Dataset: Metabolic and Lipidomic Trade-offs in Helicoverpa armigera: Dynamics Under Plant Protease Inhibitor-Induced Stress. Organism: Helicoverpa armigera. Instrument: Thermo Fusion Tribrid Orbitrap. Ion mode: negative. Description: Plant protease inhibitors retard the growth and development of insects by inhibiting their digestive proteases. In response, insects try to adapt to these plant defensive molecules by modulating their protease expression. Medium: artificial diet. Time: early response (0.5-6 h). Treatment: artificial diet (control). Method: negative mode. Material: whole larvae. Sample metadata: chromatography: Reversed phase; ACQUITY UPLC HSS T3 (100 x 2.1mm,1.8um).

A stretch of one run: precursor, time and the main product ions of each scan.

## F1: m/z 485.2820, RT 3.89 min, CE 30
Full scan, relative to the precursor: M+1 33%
mass | int
--- | ---
485.282 | 1.00
257.713 | 0.01
174.170 | 0.01
173.491 | 0.01

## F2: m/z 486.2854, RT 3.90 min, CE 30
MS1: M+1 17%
mass | int
--- | ---
486.286 | 1.00
449.956 | 0.02
225.216 | 0.02
217.055 | 0.01
196.928 | 0.02
185.068 | 0.02
175.086 | 0.01
150.998 | 0.02
129.867 | 0.01
83.030 | 0.01

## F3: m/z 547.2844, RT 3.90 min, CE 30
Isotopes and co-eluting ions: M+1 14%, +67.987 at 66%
mass | int
--- | ---
506.954 | 0.05
479.297 | 0.18
421.118 | 0.06
398.376 | 0.05
372.201 | 0.05
361.325 | 0.05
282.252 | 1.00
281.248 | 0.44
197.816 | 0.04
196.091 | 0.05
196.038 | 0.04
137.129 | 0.05
136.053 | 0.04

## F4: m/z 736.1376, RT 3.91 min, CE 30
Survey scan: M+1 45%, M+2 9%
mass | int
--- | ---
736.137 | 1.00
607.044 | 0.08
407.782 | 0.13
407.749 | 0.09
85.013 | 0.09

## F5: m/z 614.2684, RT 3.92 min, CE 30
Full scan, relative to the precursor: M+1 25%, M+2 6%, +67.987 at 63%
mass | int
--- | ---
478.294 | 0.46
410.311 | 0.06
281.249 | 1.00

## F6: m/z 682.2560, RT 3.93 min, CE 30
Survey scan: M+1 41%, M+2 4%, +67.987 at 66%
mass | int
--- | ---
662.761 | 0.05
541.984 | 0.05
478.294 | 0.61
437.178 | 0.05
410.312 | 0.08
309.198 | 0.04
281.248 | 1.00
196.038 | 0.06
112.985 | 0.08

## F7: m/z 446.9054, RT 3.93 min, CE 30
mass | int
--- | ---
309.041 | 0.04
242.944 | 0.09
175.020 | 0.05
174.956 | 1.00
155.014 | 0.07
146.961 | 0.06
96.992 | 0.04

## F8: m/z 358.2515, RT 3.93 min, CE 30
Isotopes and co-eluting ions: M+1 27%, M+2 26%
mass | int
--- | ---
232.297 | 0.17
173.491 | 1.00
173.482 | 0.45
151.772 | 0.17
122.876 | 0.17

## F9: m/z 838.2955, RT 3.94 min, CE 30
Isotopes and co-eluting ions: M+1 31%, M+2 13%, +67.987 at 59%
mass | int
--- | ---
654.896 | 0.11
377.339 | 0.10
248.960 | 0.16
180.973 | 0.11
118.839 | 0.08
112.985 | 1.00

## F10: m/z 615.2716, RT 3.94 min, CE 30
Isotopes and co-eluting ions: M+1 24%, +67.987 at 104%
mass | int
--- | ---
479.298 | 0.55
423.312 | 0.14
406.171 | 0.16
404.178 | 0.15
282.251 | 1.00
281.248 | 0.60
242.809 | 0.13
231.974 | 0.14

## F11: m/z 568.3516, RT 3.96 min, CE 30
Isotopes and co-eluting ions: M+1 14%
mass | int
--- | ---
546.078 | 0.06
508.330 | 0.29
507.326 | 0.08
355.359 | 0.05
294.259 | 0.05
283.255 | 1.00
282.252 | 0.87
281.248 | 0.79
209.861 | 0.05
144.839 | 0.05
119.086 | 0.05
89.921 | 0.06

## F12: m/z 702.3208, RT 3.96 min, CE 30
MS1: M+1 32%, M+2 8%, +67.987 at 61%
mass | int
--- | ---
569.424 | 0.05
554.412 | 0.04
466.654 | 0.04
112.985 | 1.00

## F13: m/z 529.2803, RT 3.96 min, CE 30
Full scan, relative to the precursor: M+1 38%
mass | int
--- | ---
414.160 | 0.16
388.139 | 0.19
173.486 | 1.00
155.048 | 0.18
75.766 | 0.14

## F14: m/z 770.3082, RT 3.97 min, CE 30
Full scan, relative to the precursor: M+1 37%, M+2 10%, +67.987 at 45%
mass | int
--- | ---
760.277 | 0.07
661.079 | 0.08
629.994 | 0.07
479.441 | 0.07
440.470 | 0.07
409.200 | 0.08
320.695 | 0.06
241.779 | 0.07
180.973 | 0.13
169.861 | 0.06
136.051 | 0.07
130.047 | 0.07
112.985 | 1.00
107.945 | 0.07

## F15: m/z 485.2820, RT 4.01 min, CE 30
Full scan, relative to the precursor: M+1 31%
mass | int
--- | ---
485.282 | 1.00
384.264 | 0.01
351.813 | 0.01
217.929 | 0.01
193.860 | 0.01

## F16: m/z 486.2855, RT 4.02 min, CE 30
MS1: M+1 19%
mass | int
--- | ---
486.286 | 1.00
407.749 | 0.03
178.835 | 0.02
176.062 | 0.02

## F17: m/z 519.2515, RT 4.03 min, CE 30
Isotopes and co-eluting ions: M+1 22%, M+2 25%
mass | int
--- | ---
406.133 | 0.52
383.292 | 1.00
178.949 | 0.53
89.056 | 0.44

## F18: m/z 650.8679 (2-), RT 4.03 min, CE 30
mass | int
--- | ---
1232.377 | 0.07
789.375 | 0.06
475.799 | 0.06
378.920 | 0.07
310.931 | 0.24
298.368 | 0.06
284.262 | 0.05
279.600 | 0.05
242.943 | 1.00
241.926 | 0.05
212.176 | 0.06
174.956 | 0.44
173.484 | 0.13
126.578 | 0.05
116.626 | 0.05

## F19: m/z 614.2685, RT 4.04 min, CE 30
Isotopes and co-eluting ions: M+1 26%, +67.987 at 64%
mass | int
--- | ---
478.293 | 0.40
410.310 | 0.07
281.249 | 1.00

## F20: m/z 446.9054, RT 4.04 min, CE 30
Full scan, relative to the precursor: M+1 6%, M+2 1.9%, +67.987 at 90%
mass | int
--- | ---
242.943 | 0.10
175.020 | 0.04
174.956 | 1.00
146.961 | 0.06

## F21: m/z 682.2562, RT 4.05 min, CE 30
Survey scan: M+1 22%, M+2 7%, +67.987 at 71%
mass | int
--- | ---
543.854 | 0.09
538.723 | 0.10
480.423 | 0.09
478.293 | 0.78
439.390 | 0.10
410.309 | 0.12
406.722 | 0.09
328.339 | 0.10
283.823 | 0.10
281.248 | 1.00
260.885 | 0.10
231.967 | 0.09
168.959 | 0.09
87.031 | 0.08

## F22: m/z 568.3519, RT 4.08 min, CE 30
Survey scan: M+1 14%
mass | int
--- | ---
508.332 | 0.22
327.959 | 0.09
287.335 | 0.09
283.254 | 0.84
282.252 | 0.86
281.248 | 1.00
122.070 | 0.08

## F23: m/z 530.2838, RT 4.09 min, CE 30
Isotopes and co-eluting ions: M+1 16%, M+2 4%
mass | int
--- | ---
437.185 | 0.23
266.219 | 0.20
148.875 | 0.23
148.835 | 1.00
105.044 | 0.22
90.869 | 0.23

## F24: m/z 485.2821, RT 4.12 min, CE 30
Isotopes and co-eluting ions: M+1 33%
mass | int
--- | ---
485.282 | 1.00
263.002 | 0.01
260.254 | 0.01
207.932 | 0.01
184.878 | 0.01
182.866 | 0.01
139.986 | 0.01
132.043 | 0.01
125.857 | 0.01

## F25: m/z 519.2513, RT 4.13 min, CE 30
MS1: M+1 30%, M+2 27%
mass | int
--- | ---
453.767 | 0.59
385.407 | 0.52
383.292 | 1.00
289.741 | 0.52
278.175 | 0.49
271.890 | 0.50
220.931 | 0.52
208.192 | 0.62
178.949 | 0.66
155.133 | 0.49
141.870 | 0.47
113.083 | 0.59
111.125 | 0.50
95.871 | 0.46

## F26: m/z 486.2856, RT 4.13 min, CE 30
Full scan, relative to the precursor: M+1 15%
mass | int
--- | ---
486.285 | 1.00
406.330 | 0.03
310.903 | 0.03
219.748 | 0.03
129.825 | 0.03
76.883 | 0.03

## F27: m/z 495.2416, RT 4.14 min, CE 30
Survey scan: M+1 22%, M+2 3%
mass | int
--- | ---
495.242 | 1.00
439.432 | 0.07
356.295 | 0.07
314.144 | 0.06
279.233 | 0.88
269.967 | 0.07
257.269 | 0.07
202.991 | 0.08
159.116 | 0.07
134.884 | 0.06
95.018 | 0.06

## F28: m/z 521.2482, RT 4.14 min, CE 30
mass | int
--- | ---
338.879 | 0.06
248.960 | 0.16
248.899 | 0.06
180.973 | 0.20
180.900 | 0.04
148.853 | 0.05
148.846 | 0.06
148.839 | 0.06
148.832 | 0.15
148.825 | 0.06
148.818 | 0.06
148.811 | 0.04
112.985 | 1.00

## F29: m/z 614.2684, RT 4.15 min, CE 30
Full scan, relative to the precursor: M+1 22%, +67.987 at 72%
mass | int
--- | ---
559.015 | 0.06
555.369 | 0.05
478.294 | 0.37
410.312 | 0.07
281.248 | 1.00
218.047 | 0.05
180.143 | 0.04
175.981 | 0.05
166.899 | 0.05

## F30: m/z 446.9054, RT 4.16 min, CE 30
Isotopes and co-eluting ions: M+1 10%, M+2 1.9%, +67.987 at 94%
mass | int
--- | ---
242.943 | 0.11
174.956 | 1.00
146.961 | 0.06

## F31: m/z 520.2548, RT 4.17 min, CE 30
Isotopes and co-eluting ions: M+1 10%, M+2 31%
mass | int
--- | ---
408.045 | 0.33
276.186 | 0.26
269.742 | 0.26
255.233 | 0.41
190.777 | 0.31
160.055 | 0.32
152.995 | 1.00
129.054 | 0.27
102.037 | 0.27

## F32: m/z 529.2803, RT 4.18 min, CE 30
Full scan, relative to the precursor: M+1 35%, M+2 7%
mass | int
--- | ---
522.883 | 0.94
265.979 | 0.93
238.266 | 0.85
232.769 | 0.83
196.063 | 0.94
188.160 | 1.00
165.079 | 0.85
162.895 | 0.81
157.099 | 0.81
124.916 | 0.86
116.851 | 0.91
111.149 | 0.82
110.840 | 0.89
101.100 | 0.95
96.868 | 0.97

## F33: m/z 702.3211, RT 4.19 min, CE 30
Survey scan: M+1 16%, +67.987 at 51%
mass | int
--- | ---
689.422 | 0.11
503.670 | 0.11
469.891 | 0.13
431.950 | 0.12
406.267 | 0.13
369.856 | 0.11
344.743 | 0.11
325.849 | 0.10
297.080 | 0.11
185.151 | 0.09
112.985 | 1.00

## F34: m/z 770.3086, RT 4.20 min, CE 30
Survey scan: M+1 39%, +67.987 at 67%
mass | int
--- | ---
624.973 | 0.12
536.629 | 0.13
410.126 | 0.16
191.085 | 0.13
117.098 | 0.14
112.985 | 1.00
96.072 | 0.12

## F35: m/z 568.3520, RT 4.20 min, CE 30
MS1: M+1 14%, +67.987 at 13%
mass | int
--- | ---
508.333 | 0.23
283.254 | 0.90
282.252 | 0.76
281.248 | 1.00
272.032 | 0.14
270.338 | 0.14
204.944 | 0.15
148.881 | 0.18
148.861 | 0.21
148.854 | 0.33
148.847 | 0.41
148.840 | 0.35
148.833 | 0.98
148.825 | 0.39
148.819 | 0.29
148.812 | 0.31

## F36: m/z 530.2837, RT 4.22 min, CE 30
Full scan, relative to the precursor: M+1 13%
mass | int
--- | ---
268.890 | 0.21
210.768 | 0.27
189.932 | 0.26
186.830 | 0.22
154.075 | 0.29
148.848 | 0.50
148.830 | 1.00
148.813 | 0.49

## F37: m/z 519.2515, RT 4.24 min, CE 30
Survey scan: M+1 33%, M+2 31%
mass | int
--- | ---
408.802 | 0.83
383.291 | 1.00
326.354 | 0.81
280.288 | 0.90
257.771 | 0.91
221.008 | 0.91
112.985 | 0.99
98.062 | 0.87

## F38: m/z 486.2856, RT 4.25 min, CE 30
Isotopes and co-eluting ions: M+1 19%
mass | int
--- | ---
486.286 | 1.00
242.104 | 0.02
214.270 | 0.02
160.925 | 0.02
112.038 | 0.02
77.015 | 0.02

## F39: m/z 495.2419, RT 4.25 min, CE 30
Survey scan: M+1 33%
mass | int
--- | ---
495.240 | 0.92
343.329 | 0.12
279.233 | 1.00
266.818 | 0.13
232.993 | 0.14
221.026 | 0.13
199.975 | 0.12
189.933 | 0.14
148.106 | 0.12
111.853 | 0.11

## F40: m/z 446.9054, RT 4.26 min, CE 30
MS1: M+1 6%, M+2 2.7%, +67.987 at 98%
mass | int
--- | ---
242.943 | 0.09
174.956 | 1.00
146.961 | 0.04

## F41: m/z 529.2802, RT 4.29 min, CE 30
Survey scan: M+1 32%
mass | int
--- | ---
456.020 | 0.91
406.327 | 0.93
242.240 | 0.90
165.821 | 1.00
125.076 | 0.90
123.022 | 0.87
99.880 | 0.79
85.100 | 0.83

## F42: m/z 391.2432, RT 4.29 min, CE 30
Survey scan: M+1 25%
mass | int
--- | ---
337.876 | 0.16
254.926 | 0.65
254.914 | 0.21
246.104 | 0.17
236.752 | 0.20
223.170 | 0.22
186.938 | 1.00
186.929 | 0.98
118.949 | 0.17
102.957 | 0.33
97.120 | 0.17

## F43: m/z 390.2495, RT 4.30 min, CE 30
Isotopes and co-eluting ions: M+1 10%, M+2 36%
mass | int
--- | ---
371.420 | 0.88
354.027 | 0.92
163.115 | 0.71
162.990 | 1.00
112.876 | 0.80
96.983 | 0.73
89.106 | 0.76

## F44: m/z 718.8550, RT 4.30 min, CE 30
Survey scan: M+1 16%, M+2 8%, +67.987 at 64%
mass | int
--- | ---
556.598 | 0.07
420.064 | 0.07
413.293 | 0.07
310.931 | 0.20
309.024 | 0.08
242.943 | 1.00
174.956 | 0.60

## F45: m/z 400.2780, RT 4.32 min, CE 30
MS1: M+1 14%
mass | int
--- | ---
384.741 | 0.92
330.689 | 0.73
311.145 | 0.87
283.806 | 0.83
172.806 | 0.85
148.932 | 1.00

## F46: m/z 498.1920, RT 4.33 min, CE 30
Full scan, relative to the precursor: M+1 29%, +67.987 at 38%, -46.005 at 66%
mass | int
--- | ---
381.172 | 0.36
286.839 | 0.16
279.233 | 0.16
273.942 | 0.15
266.764 | 0.16
262.110 | 0.17
192.825 | 0.16
190.965 | 0.53
172.954 | 0.43
155.952 | 0.34
154.944 | 0.43
146.975 | 0.29
145.930 | 0.23
144.923 | 0.28
127.035 | 0.16
116.928 | 0.32
100.933 | 1.00
99.925 | 0.59

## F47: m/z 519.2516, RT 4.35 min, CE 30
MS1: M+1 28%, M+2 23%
mass | int
--- | ---
497.133 | 0.95
406.462 | 0.79
406.426 | 0.85
328.319 | 1.00
229.879 | 0.90

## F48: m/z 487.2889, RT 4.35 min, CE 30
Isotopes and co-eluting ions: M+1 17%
mass | int
--- | ---
487.289 | 1.00
406.167 | 0.05
350.843 | 0.14
299.335 | 0.04
282.856 | 0.09
270.882 | 0.04
158.909 | 0.04

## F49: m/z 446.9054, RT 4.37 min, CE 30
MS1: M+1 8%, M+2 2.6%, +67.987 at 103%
mass | int
--- | ---
242.943 | 0.09
174.956 | 1.00
146.961 | 0.06

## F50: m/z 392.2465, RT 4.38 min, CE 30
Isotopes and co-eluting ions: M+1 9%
mass | int
--- | ---
218.798 | 1.00
152.841 | 1.00
103.100 | 0.98
103.032 | 0.93

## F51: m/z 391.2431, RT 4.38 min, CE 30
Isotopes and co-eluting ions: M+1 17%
mass | int
--- | ---
366.654 | 0.17
254.926 | 0.56
186.938 | 1.00
186.929 | 0.76
174.955 | 0.17
102.956 | 0.25

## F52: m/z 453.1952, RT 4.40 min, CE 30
mass | int
--- | ---
180.973 | 0.14
112.985 | 1.00

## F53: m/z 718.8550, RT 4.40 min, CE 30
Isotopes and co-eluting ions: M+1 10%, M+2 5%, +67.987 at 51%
mass | int
--- | ---
687.521 | 0.07
310.930 | 0.15
264.195 | 0.06
242.943 | 1.00
174.956 | 0.53
156.875 | 0.07
148.835 | 0.36

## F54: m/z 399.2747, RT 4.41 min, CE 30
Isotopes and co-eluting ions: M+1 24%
mass | int
--- | ---
387.115 | 0.20
201.167 | 0.21
196.537 | 0.18
196.416 | 0.19
182.745 | 0.19
173.490 | 1.00
125.223 | 0.17
111.393 | 0.19
103.588 | 0.19
79.706 | 0.17
79.255 | 0.24

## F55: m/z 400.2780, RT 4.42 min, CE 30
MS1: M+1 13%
mass | int
--- | ---
336.742 | 1.00
294.197 | 0.89
265.796 | 0.98
252.969 | 0.87
234.068 | 0.84
143.842 | 0.81
133.942 | 0.98
130.066 | 1.00

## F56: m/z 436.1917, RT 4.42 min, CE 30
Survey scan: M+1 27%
mass | int
--- | ---
436.191 | 0.62
318.197 | 0.24
231.931 | 0.31
231.034 | 0.25
187.942 | 0.48
177.179 | 0.26
155.951 | 1.00
152.995 | 0.40
99.925 | 0.57

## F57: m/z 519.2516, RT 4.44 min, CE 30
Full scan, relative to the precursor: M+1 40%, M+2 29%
mass | int
--- | ---
383.292 | 0.17
302.393 | 0.14
246.347 | 0.13
236.283 | 0.15
173.490 | 1.00
173.481 | 0.21
123.604 | 0.13

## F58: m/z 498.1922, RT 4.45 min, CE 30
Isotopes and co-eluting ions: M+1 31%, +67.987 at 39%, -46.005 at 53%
mass | int
--- | ---
381.357 | 0.29
381.172 | 0.58
279.232 | 0.35
190.964 | 0.76
172.955 | 0.52
155.952 | 0.73
154.944 | 0.60
146.974 | 0.43
145.930 | 0.56
144.923 | 0.27
116.928 | 0.33
100.933 | 1.00
99.925 | 1.00

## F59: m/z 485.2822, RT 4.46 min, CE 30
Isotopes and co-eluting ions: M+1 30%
mass | int
--- | ---
485.282 | 1.00
173.487 | 0.02

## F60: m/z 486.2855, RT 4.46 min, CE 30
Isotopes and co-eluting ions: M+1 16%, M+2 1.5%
mass | int
--- | ---
486.286 | 1.00
479.933 | 0.01
430.928 | 0.01
395.219 | 0.01
172.140 | 0.01
146.060 | 0.01
129.976 | 0.02
91.126 | 0.01

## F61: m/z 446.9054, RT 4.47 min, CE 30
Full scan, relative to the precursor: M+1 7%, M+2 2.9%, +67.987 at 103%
mass | int
--- | ---
242.943 | 0.09
174.956 | 1.00
146.961 | 0.06

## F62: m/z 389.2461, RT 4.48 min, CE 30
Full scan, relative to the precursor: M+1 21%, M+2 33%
mass | int
--- | ---
257.962 | 0.92
248.114 | 1.00
214.961 | 0.90
136.994 | 0.84
122.898 | 0.84
113.937 | 0.94

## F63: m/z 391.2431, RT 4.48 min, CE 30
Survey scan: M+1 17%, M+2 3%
mass | int
--- | ---
348.740 | 0.15
293.112 | 0.15
270.013 | 0.13
259.735 | 0.14
254.926 | 0.35
251.161 | 0.14
250.285 | 0.15
206.092 | 0.15
186.939 | 1.00
186.929 | 0.73
102.956 | 0.39
87.027 | 0.14

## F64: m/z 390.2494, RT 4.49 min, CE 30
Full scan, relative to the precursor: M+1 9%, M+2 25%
mass | int
--- | ---
173.489 | 1.00
159.913 | 0.14
135.514 | 0.14
132.580 | 0.16
116.495 | 0.15
99.582 | 0.15
97.455 | 0.13

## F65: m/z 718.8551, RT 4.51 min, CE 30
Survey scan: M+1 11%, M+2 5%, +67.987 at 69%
mass | int
--- | ---
310.931 | 0.28
307.318 | 0.08
291.822 | 0.08
263.927 | 0.08
242.943 | 1.00
231.897 | 0.07
174.956 | 0.77
172.152 | 0.07
158.810 | 0.08
148.860 | 0.08
148.854 | 0.18
148.848 | 0.14
148.841 | 0.19
148.835 | 0.36
148.828 | 0.18
148.822 | 0.16
148.816 | 0.11
108.003 | 0.07

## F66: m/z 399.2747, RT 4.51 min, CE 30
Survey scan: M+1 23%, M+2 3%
mass | int
--- | ---
390.366 | 1.00
311.908 | 0.90
309.255 | 0.92
299.261 | 0.71
257.009 | 0.85
255.855 | 0.79
228.864 | 0.86
209.776 | 0.98
207.257 | 0.71
152.163 | 0.89
148.918 | 0.91
97.924 | 0.89
96.927 | 0.82

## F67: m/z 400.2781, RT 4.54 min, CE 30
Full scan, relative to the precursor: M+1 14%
mass | int
--- | ---
188.624 | 0.60
173.484 | 1.00
108.182 | 0.65
103.646 | 0.58
96.837 | 0.56
92.049 | 0.54
86.049 | 0.53

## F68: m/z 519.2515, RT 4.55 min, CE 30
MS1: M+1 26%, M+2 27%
mass | int
--- | ---
442.098 | 0.81
428.694 | 0.77
401.653 | 0.74
317.283 | 0.80
278.807 | 0.73
246.759 | 0.78
186.867 | 0.78
181.106 | 0.80
178.948 | 1.00
162.911 | 0.69
112.980 | 0.70
108.948 | 0.84
91.101 | 0.72

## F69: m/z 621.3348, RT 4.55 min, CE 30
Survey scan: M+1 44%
mass | int
--- | ---
621.334 | 0.60
485.280 | 0.15
357.089 | 1.00
284.161 | 0.10
210.204 | 0.10
176.081 | 0.09
174.955 | 0.10
114.887 | 0.08
112.985 | 0.15
97.983 | 0.10
78.958 | 0.39

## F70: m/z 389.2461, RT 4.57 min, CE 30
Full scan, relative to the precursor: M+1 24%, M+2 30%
mass | int
--- | ---
378.718 | 1.00
212.015 | 0.69
133.837 | 0.71
112.969 | 0.65
110.116 | 0.69

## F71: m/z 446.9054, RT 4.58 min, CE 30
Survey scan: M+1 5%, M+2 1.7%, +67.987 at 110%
mass | int
--- | ---
242.943 | 0.10
174.956 | 1.00
146.961 | 0.06

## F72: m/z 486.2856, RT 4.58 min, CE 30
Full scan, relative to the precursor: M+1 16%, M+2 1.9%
mass | int
--- | ---
486.286 | 1.00
398.342 | 0.01
317.275 | 0.01
197.216 | 0.01
189.876 | 0.01
145.842 | 0.01
107.118 | 0.01

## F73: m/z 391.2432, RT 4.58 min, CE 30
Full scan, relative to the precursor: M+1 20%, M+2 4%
mass | int
--- | ---
347.228 | 0.20
337.905 | 0.22
311.883 | 0.20
275.300 | 0.20
254.926 | 0.57
240.179 | 0.19
186.939 | 0.98
186.929 | 1.00
162.034 | 0.20
102.957 | 0.47
94.873 | 0.20

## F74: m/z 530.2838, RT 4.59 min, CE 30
mass | int
--- | ---
519.384 | 0.15
486.956 | 0.16
202.157 | 0.17
175.063 | 0.19
148.847 | 0.41
148.833 | 1.00
139.981 | 0.15
87.931 | 0.18
